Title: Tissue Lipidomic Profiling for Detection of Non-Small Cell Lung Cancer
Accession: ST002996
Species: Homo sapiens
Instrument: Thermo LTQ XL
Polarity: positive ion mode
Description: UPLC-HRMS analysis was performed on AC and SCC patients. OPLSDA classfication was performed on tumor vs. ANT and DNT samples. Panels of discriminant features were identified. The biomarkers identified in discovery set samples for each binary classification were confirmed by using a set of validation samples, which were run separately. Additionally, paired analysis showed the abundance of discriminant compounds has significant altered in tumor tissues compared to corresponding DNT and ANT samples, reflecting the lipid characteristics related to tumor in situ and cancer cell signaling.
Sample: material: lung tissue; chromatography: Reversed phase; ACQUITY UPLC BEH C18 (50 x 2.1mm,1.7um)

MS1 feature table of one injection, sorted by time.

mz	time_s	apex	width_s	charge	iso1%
748.5486	288	2.6e6	19	-	-
759.4990	288	1.3e6	13	-	-
100.0607	288	8.6e5	12	-	-
811.6011	288	8.5e5	15	-	-
819.5929	288	7.8e5	9	-	-
716.5659	288	7.7e5	21	-	-
119.1068	288	6.8e5	46	-	-
601.5137	289	2.6e6	18	-	-
770.5326	289	1.1e6	5	-	-
763.5051	289	1.1e6	11	-	-
704.5855	289	9.6e5	13	-	-
658.2369	289	9.4e5	12	-	-
733.5826	289	7.0e5	20	-	-
726.5405	290	2.1e6	22	-	-
778.5960	290	1.6e6	13	1	59
863.6259	290	1.6e6	8	-	-
1135.7081	290	1.5e6	9	1	83
683.5640	290	1.3e6	9	-	-
265.2522	290	1.1e6	8	-	-
623.4824	290	4.7e5	6	-	-
700.5712	291	5.1e6	12	-	-
102.0917	291	4.0e6	44	-	-
520.5087	291	4.0e6	11	1	39
720.5724	291	1.8e6	14	1	33
826.5965	291	1.6e6	23	-	-
818.5881	291	1.5e6	13	-	-
663.4531	291	1.1e6	105	-	-
890.5888	291	8.6e5	9	-	-
1175.7003	291	7.4e5	6	-	-
828.6105	291	6.9e5	7	-	-
264.2682	291	6.6e5	9	-	-
774.5641	293	7.5e6	17	1	56
626.5360	293	4.4e6	14	1	43
926.5734	293	3.8e6	12	1	55
738.5819	293	1.9e6	7	-	-
339.2678	293	1.4e6	8	-	-
446.3707	293	1.1e6	23	-	-
664.4572	293	7.9e5	13	-	-
1155.7259	294	4.3e6	11	-	-
682.5607	294	3.3e6	11	-	-
862.6232	294	2.9e6	12	-	-
657.2343	294	2.5e6	14	-	-
784.5110	294	1.9e6	14	-	-
909.5481	294	1.8e6	8	1	47
274.0918	294	1.5e6	13	-	-
534.4881	294	1.1e6	3	-	-
263.2367	294	9.4e5	14	-	-
128.1891	294	6.7e5	7	-	-
128.0705	294	4.7e5	7	-	-
880.5832	295	2.9e6	15	1	70
442.4003	295	1.9e6	19	-	-
896.6131	295	1.8e6	12	-	-
682.4766	295	1.6e6	5	-	-
269.2110	295	7.6e5	8	-	-
772.5843	295	6.9e5	6	-	-
184.0772	295	4.7e5	14	-	-
445.3671	296	3.4e6	33	-	-
681.4727	296	1.9e6	8	-	-
800.5456	296	1.2e6	13	-	-
801.6453	296	9.7e5	8	-	-
804.6110	296	7.2e5	13	-	-
291.2163	296	6.1e5	14	-	-
290.2690	296	5.0e5	6	-	-
730.5917	297	3.9e6	6	-	-
124.0870	297	1.9e6	7	-	-
130.1590	297	1.3e6	6	-	-
566.5145	297	9.3e5	12	-	-
530.4408	297	7.8e5	7	-	-
550.4180	298	1.9e6	9	-	-
793.5613	300	5.7e6	24	-	-
734.5710	300	2.3e6	16	-	-
714.5440	300	2.1e6	5	-	-
653.5529	300	1.7e6	8	-	-
381.0792	300	1.5e6	8	-	-
136.0868	300	7.8e5	9	-	-
788.5908	301	4.9e6	14	1	38
719.5694	301	4.3e6	26	-	-
730.4695	301	3.7e6	25	-	-
894.6051	301	2.0e6	17	1	71
864.6228	302	6.5e6	12	1	56
779.5416	302	5.8e6	12	-	-
760.5636	302	4.4e6	20	-	-
104.0709	302	2.8e6	13	-	-
833.4721	302	2.7e6	11	-	-
806.4682	302	2.7e6	14	-	-
815.6066	302	2.6e6	20	-	-
711.4950	302	2.6e6	9	-	-
751.5662	302	2.2e6	16	-	-
805.9407	302	2.0e6	11	-	-
704.4578	302	1.9e6	25	-	-
130.0498	302	1.9e6	11	-	-
176.1278	302	1.0e6	25	-	-
752.5200	304	7.8e6	20	1	59
756.6257	304	6.5e6	25	-	-
743.5399	304	4.8e6	24	-	-
772.5502	304	4.3e6	31	-	-
144.1018	304	3.6e6	18	-	-
162.0759	304	3.5e6	12	-	-
201.6392	304	3.2e6	14	-	-
148.0602	304	2.8e6	11	-	-
182.6317	304	2.4e6	22	-	-
662.4757	304	2.3e6	8	-	-
772.5166	304	2.3e6	8	-	-
807.1984	304	2.1e6	11	-	-
156.0766	304	2.1e6	12	-	-
749.5528	304	1.6e6	19	-	-
731.0792	304	1.5e6	23	-	-
201.8901	304	1.5e6	16	-	-
226.1200	304	1.4e6	21	-	-
805.9582	304	1.4e6	11	-	-
811.4859	305	7.7e6	9	-	-
746.5084	305	7.5e6	9	-	-
406.3288	305	6.2e6	11	1	24
793.4988	305	5.7e6	10	1	57
756.6097	305	5.6e6	28	-	-
737.5127	305	4.9e6	11	-	-
834.5268	305	4.7e6	17	-	-
762.5292	305	3.7e6	8	-	-
599.4089	305	3.5e6	9	-	-
162.1122	305	3.4e6	19	-	-
236.1490	305	3.1e6	20	-	-
204.1229	305	3.1e6	19	-	-
736.5835	305	2.7e6	11	-	-
776.5405	305	2.1e6	12	-	-
827.6608	305	1.6e6	16	-	-
189.3864	305	1.4e6	20	-	-
502.2931	305	1.4e6	7	-	-
337.2645	305	1.3e6	11	-	-
132.0655	305	1.2e6	5	-	-
780.6130	306	5.2e6	10	-	-
750.5656	306	3.7e6	13	-	-
881.5137	306	3.4e6	8	-	-
767.4831	306	3.1e6	11	1	53
802.5934	306	2.3e6	20	-	-
767.5413	306	1.9e6	9	-	-
755.9962	306	1.3e6	13	-	-
778.5681	306	1.1e6	10	-	-
118.0864	307	5.4e6	16	-	-
159.0415	307	4.0e6	16	-	-
383.3302	307	4.0e6	21	1	34
818.5672	307	3.9e6	13	1	51
189.1354	307	2.6e6	23	-	-
736.5484	307	1.9e6	8	-	-
651.5672	307	1.9e6	12	-	-
175.1188	307	1.4e6	14	-	-
781.1394	307	1.4e6	7	-	-
343.2952	307	1.3e6	7	-	-
172.6378	307	9.7e5	8	-	-
104.1073	307	9.3e5	29	-	-
124.9999	308	6.8e6	19	-	-
838.6052	308	6.1e6	9	1	55
814.6024	308	5.0e6	20	-	-
799.5471	308	5.0e6	12	1	43
817.5757	308	4.3e6	11	-	-
195.1354	308	3.0e6	11	-	-
828.6084	308	2.6e6	6	-	-
843.5866	308	2.3e6	8	-	-
554.5137	308	2.2e6	8	-	-
729.9937	308	1.8e6	18	-	-
755.9800	308	1.8e6	17	-	-
709.6441	308	1.4e6	20	-	-
859.5324	309	7.1e6	13	1	54
752.5570	309	5.4e6	16	-	-
185.0572	309	4.6e6	12	-	-
757.1213	309	1.9e6	22	-	-
184.0682	309	1.1e6	11	-	-
712.5138	311	5.1e6	7	1	43
695.4850	311	3.4e6	6	-	-
711.5434	311	3.3e6	10	-	-
325.2735	311	2.1e6	13	-	-
172.3869	311	1.9e6	8	-	-
335.2577	311	1.8e6	30	-	-
717.4684	312	5.3e6	9	-	-
689.4965	312	4.7e6	12	-	-
710.5473	312	2.9e6	10	-	-
381.0790	312	1.3e6	11	-	-
100.2842	312	9.1e5	7	-	-
652.5498	313	6.0e6	13	1	39
738.5417	313	4.2e6	6	1	45
753.5601	313	2.3e6	15	-	-
280.2632	313	1.7e6	12	-	-
566.4355	313	1.2e6	8	-	-
885.5482	314	7.5e6	21	1	62
907.5266	314	1.9e6	12	-	-
328.3207	314	8.0e5	36	-	-
840.6200	316	4.9e6	10	1	69
747.5986	316	3.4e6	9	1	43
688.4896	316	2.7e6	26	-	-
872.6165	316	1.9e6	13	1	85
664.5256	317	3.4e6	12	1	34
743.4813	317	1.9e6	15	-	-
783.1657	317	1.9e6	14	3	155
784.1703	317	1.3e6	11	-	-
195.6393	318	3.4e6	14	-	-
195.8902	318	1.4e6	14	-	-
781.9578	318	1.3e6	15	2	130
283.2820	318	1.1e6	24	-	-
740.5284	318	8.4e5	8	-	-
811.5294	319	3.9e6	37	-	-
734.4956	319	1.8e6	24	-	-
812.6069	319	1.1e6	18	-	-
144.9817	319	9.4e5	10	-	-
782.6282	321	7.3e6	14	1	34
721.5008	321	4.0e6	25	-	-
882.6004	321	4.0e6	12	1	56
826.5966	321	1.0e6	23	-	-
146.9801	321	8.7e5	21	-	-
381.3145	321	8.2e5	26	-	-
119.1068	321	5.6e5	26	-	-
738.5298	322	7.7e6	12	1	40
805.5548	322	6.4e6	17	-	-
360.3618	322	8.3e5	18	-	-
279.1586	322	7.9e5	31	-	-
136.0213	322	5.2e5	21	-	-
850.2496	323	1.2e6	15	-	-
781.9903	323	1.1e6	9	-	-
810.5271	324	6.8e6	37	-	-
714.5423	324	3.4e6	15	-	-
766.5309	324	2.3e6	15	-	-
717.5814	324	1.5e6	12	-	-
608.5470	324	1.4e6	8	-	-
636.4954	324	1.3e6	14	-	-
771.5592	324	1.1e6	10	-	-
753.5900	324	9.3e5	11	-	-
132.1018	324	8.2e5	12	-	-
195.1226	324	6.0e5	9	-	-
852.5583	325	5.7e6	27	1	47
551.4942	325	1.6e6	25	-	-
228.1956	325	1.6e6	40	-	-
928.5883	325	1.3e6	25	-	-
122.0713	325	1.1e6	32	-	-
172.2058	325	1.1e6	17	-	-
275.2577	325	9.8e5	34	-	-
816.6336	326	7.6e6	11	1	53
797.5311	326	6.9e6	17	1	54
778.5725	326	2.5e6	25	1	47
651.5348	326	1.8e6	16	-	-
837.5428	326	1.4e6	21	-	-
623.3846	326	1.3e6	11	-	-
226.1799	326	1.3e6	25	-	-
819.5126	326	1.2e6	17	-	-
829.6768	326	1.1e6	14	-	-
256.2631	326	9.8e5	33	-	-
343.2954	326	9.4e5	15	-	-
407.3320	326	9.3e5	26	-	-
171.1490	326	9.1e5	33	-	-
443.4041	326	7.3e5	10	-	-
354.3363	326	5.7e5	10	-	-
835.5323	328	3.0e6	30	1	85
340.3480	328	8.7e5	19	-	-
584.5608	330	3.3e6	15	1	43
318.3000	330	1.5e6	29	-	-
734.5675	330	9.1e5	15	-	-
336.3257	330	7.0e5	26	-	-
146.0598	330	5.9e5	10	-	-
804.5856	330	5.6e5	8	-	-
842.5861	331	3.9e6	17	1	46
862.5523	331	2.3e6	24	1	51
124.0869	331	1.8e6	33	-	-
453.3249	331	1.4e6	17	-	-
883.5308	331	8.6e5	10	-	-
460.2351	331	8.4e5	12	-	-
756.5813	332	5.8e6	10	-	-
389.3045	332	2.6e6	19	-	-
607.3910	332	1.4e6	18	-	-
429.4044	332	9.8e5	28	-	-
137.0456	332	9.4e5	25	-	-
564.5194	332	9.1e5	8	-	-
291.2162	332	8.6e5	31	-	-
261.2422	332	7.7e5	24	-	-
125.0710	332	6.0e5	10	-	-
321.3151	332	5.4e5	10	-	-
304.2996	332	4.7e5	8	-	-
102.1281	333	2.7e6	32	-	-
757.6288	333	2.6e6	16	-	-
442.3998	333	2.2e6	22	-	-
757.6137	333	1.3e6	25	-	-
825.5619	333	1.2e6	20	-	-
428.3845	333	9.3e5	18	-	-
116.0707	333	7.2e5	22	-	-
767.5384	333	6.7e5	14	-	-
360.1500	333	6.2e5	11	-	-
651.5655	333	5.5e5	12	-	-
756.6459	334	2.2e6	11	-	-
385.2731	335	6.1e6	17	1	34
537.1653	335	4.6e6	12	-	-
861.5485	335	4.5e6	27	-	-
366.1391	335	1.3e6	20	-	-
167.0126	335	9.5e5	32	-	-
446.3706	335	8.2e5	29	-	-
841.5767	336	5.1e6	14	-	-
823.5467	336	4.6e6	15	1	55
769.4991	336	1.9e6	10	1	64
149.0231	336	1.1e6	43	-	-
186.0436	336	5.8e5	15	-	-
182.6319	336	4.7e5	10	-	-
772.5251	338	6.6e6	17	-	-
538.1618	338	2.6e6	14	1	48
298.2740	338	5.1e5	7	-	-
828.5493	339	7.4e6	17	-	-
430.3796	339	3.7e6	17	1	30
586.4378	339	2.4e6	9	-	-
820.5843	339	2.3e6	14	1	40
805.5371	339	2.2e6	11	-	-
144.9820	339	1.2e6	29	-	-
822.5290	339	1.2e6	19	-	-
502.2926	339	8.8e5	11	-	-
844.5218	341	1.3e6	17	-	-
865.6228	341	1.2e6	17	-	-
715.5442	341	1.1e6	27	-	-
826.5598	341	9.9e5	16	-	-
390.3076	341	9.7e5	16	-	-
878.6161	341	6.5e5	5	-	-
716.5568	342	5.5e6	12	-	-
565.3860	342	4.7e6	11	1	37
572.4875	342	2.9e6	11	-	-
201.6392	342	2.5e6	14	-	-
201.8901	342	1.3e6	12	-	-
796.5183	342	1.0e6	8	-	-
808.2020	342	8.0e5	9	-	-
585.4850	342	7.1e5	9	-	-
338.3518	342	7.0e5	14	-	-
383.3152	343	4.3e6	11	1	21
829.5544	343	3.9e6	17	-	-
558.4720	343	3.4e6	12	1	49
130.1590	343	1.3e6	34	-	-
716.5218	343	1.0e6	6	-	-
151.0613	343	7.1e5	28	-	-
631.2113	343	6.9e5	5	-	-
586.5035	344	3.8e6	11	1	49
842.6023	344	2.4e6	9	1	66
663.4525	344	2.2e6	27	1	47
692.5771	344	1.4e6	11	-	-
296.2582	344	1.3e6	24	-	-
828.6108	344	9.9e5	19	-	-
627.2162	344	9.6e5	5	-	-
132.8668	344	5.4e5	5	-	-
452.3213	345	4.7e6	35	-	-
742.5733	345	4.2e6	10	1	46
717.5612	345	2.0e6	16	-	-
629.2122	345	1.4e6	9	-	-
804.5862	345	1.2e6	12	-	-
541.5382	345	8.4e5	10	-	-
648.5043	345	6.7e5	6	-	-
270.3153	345	6.0e5	12	-	-
208.1432	345	5.9e5	5	-	-
864.6215	347	1.7e6	15	-	-
114.0915	347	1.5e6	46	-	-
443.4202	347	1.0e6	27	-	-
726.5062	347	8.7e5	8	-	-
428.3845	347	7.2e5	7	-	-
1024.6761	348	4.5e6	12	1	64
818.6054	348	2.8e6	7	1	50
722.5100	348	2.4e6	14	-	-
746.5100	348	1.5e6	11	-	-
696.4949	348	1.0e6	12	-	-
904.5858	349	1.3e6	11	-	-
750.5634	350	7.9e6	11	1	49
728.5198	350	6.3e6	7	1	38
792.6332	350	3.8e6	7	1	68
754.5726	350	2.3e6	10	-	-
705.0974	351	1.1e6	9	-	-
724.5210	351	7.3e5	20	-	-
124.9998	353	6.4e6	8	-	-
703.3627	353	1.5e6	9	-	-
159.0415	354	3.9e6	64	-	-
703.4742	354	3.2e6	17	-	-
703.6568	355	6.7e6	17	1	39
175.8908	355	5.7e6	17	-	-
176.6316	355	2.1e6	17	-	-
707.6063	355	1.7e6	12	-	-
706.0269	355	1.5e6	17	-	-
707.0585	355	9.1e5	10	-	-
176.2625	355	5.9e5	10	-	-
704.0673	357	2.7e6	17	-	-
176.1417	357	1.9e6	19	-	-
686.5681	357	1.2e6	7	-	-
706.4726	358	3.7e6	21	1	48
703.0624	358	3.5e6	14	-	-
706.4546	358	2.3e6	8	-	-
176.8825	358	8.9e5	17	-	-
176.0180	358	6.6e5	6	-	-
611.5391	359	1.1e6	12	-	-
185.0764	360	3.5e6	19	-	-
776.5814	360	2.2e6	9	-	-
176.3923	360	7.6e5	15	-	-
685.5649	361	1.5e6	13	-	-
140.0104	361	9.5e5	22	-	-
184.0682	361	8.1e5	15	-	-
798.5299	362	1.4e6	18	-	-
298.2737	362	8.1e5	13	-	-
540.5349	363	5.1e6	23	-	-
864.6313	363	3.6e6	14	-	-
844.6139	365	2.6e6	18	-	-
783.1856	365	1.5e6	12	-	-
563.5025	365	1.4e6	15	-	-
781.9718	367	2.3e6	16	2	149
840.6224	367	1.2e6	12	-	-
840.5781	367	8.4e5	12	-	-
195.6393	369	3.7e6	16	-	-
